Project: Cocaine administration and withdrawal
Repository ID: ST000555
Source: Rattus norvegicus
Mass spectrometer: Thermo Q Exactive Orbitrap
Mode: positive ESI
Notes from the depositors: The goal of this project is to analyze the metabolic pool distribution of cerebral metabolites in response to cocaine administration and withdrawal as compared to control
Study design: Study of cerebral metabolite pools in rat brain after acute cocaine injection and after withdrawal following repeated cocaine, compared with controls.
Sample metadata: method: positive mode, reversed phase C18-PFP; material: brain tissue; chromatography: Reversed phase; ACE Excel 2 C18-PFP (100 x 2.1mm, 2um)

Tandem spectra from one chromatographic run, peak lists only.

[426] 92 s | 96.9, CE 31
69.3 9999
79.2 4570

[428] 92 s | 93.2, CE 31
57.1 804
75.0 9999

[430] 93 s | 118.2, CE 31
72.1 9999

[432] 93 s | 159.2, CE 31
99.1 9999
100.1 6440
117.1 1137
141.0 2146

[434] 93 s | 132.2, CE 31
86.1 9999

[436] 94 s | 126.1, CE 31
109.1 9999

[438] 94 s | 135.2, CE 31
89.1 9999

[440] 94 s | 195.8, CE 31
89.1 3845
106.1 470
107.1 540
124.1 421
133.1 3752
135.1 1394
137.2 433
138.2 1119
149.1 1566
150.2 616
151.1 1766
152.2 2990
153.1 8476
154.2 1132
163.3 1210
164.0 9999
167.1 2413
168.2 546
177.1 4389
178.1 3318
179.1 436
196.1 581

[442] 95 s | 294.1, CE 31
276.1 9999

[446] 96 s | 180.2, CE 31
110.1 1828
111.1 504
132.2 559
133.1 4357
134.2 6977
135.1 3691
137.1 9999
138.2 1511
148.0 471
151.2 732
152.1 475
153.1 768
161.4 780
162.1 5932
163.1 9730
164.5 402
165.2 1035
180.1 4929

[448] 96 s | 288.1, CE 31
270.1 9999

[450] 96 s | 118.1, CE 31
72.1 9999

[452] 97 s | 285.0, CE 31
153.1 9999

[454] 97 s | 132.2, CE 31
86.1 9999

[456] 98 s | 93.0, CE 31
57.2 1172
75.1 9999

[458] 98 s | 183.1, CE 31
126.1 542
135.2 405
155.1 9999
156.1 681
165.1 470

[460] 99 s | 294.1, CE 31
276.1 9999

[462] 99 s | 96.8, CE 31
55.1 2337
68.2 422
69.2 7841
79.2 9999
97.1 612

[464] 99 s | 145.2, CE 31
85.1 9999
86.1 663
98.1 2464
99.1 1037
103.2 488
126.2 446
127.1 6679

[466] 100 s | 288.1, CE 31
270.2 9999

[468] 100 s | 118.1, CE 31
72.1 9999

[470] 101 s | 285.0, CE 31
153.0 9999

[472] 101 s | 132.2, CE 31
86.1 9999

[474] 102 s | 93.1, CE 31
57.1 1350
75.1 9999

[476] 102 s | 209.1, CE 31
192.1 9999

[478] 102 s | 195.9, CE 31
70.2 1898
89.1 6244
107.1 738
133.1 6591
134.1 515
137.2 491
138.2 1440
150.1 846
151.1 2203
152.1 548
153.1 533
154.2 1313
163.9 9999
167.1 1232
168.2 1019
177.0 4162
178.1 2837
179.1 739

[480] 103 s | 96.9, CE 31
55.2 4455
67.1 1582
69.2 9999
79.2 6220
97.1 561

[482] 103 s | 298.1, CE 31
152.1 9999

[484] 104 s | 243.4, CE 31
123.2 487
173.2 889
193.3 9999
215.3 1881

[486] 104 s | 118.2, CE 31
72.1 9999

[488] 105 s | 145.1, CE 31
85.1 9999
86.1 742
99.1 906
103.1 622
127.0 7514

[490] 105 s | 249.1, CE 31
120.0 2008
136.1 2180
144.1 3034
161.0 2287
203.0 906
207.1 2118
231.0 9999

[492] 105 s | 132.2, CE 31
86.2 9999

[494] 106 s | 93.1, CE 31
57.2 1222
75.1 9999

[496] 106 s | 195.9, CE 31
70.2 468
89.1 1299
133.1 1354
138.1 429
149.1 571
151.1 556
154.1 1093
163.9 9999
177.1 970
178.1 1957

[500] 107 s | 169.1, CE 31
107.2 777
109.2 584
123.2 1638
124.1 482
137.0 1911
140.3 617
141.1 5839
150.2 1189
151.1 9999
152.1 1006

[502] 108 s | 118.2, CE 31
72.1 9999

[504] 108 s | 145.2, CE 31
85.1 9999
86.1 631
99.1 829
103.2 478
126.3 404
127.1 6757

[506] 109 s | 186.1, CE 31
110.1 1105
134.0 9999
135.0 621
139.2 479
167.1 1888
168.2 1235
169.1 1293
170.0 1704

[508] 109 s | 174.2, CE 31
127.3 2220
128.2 9999
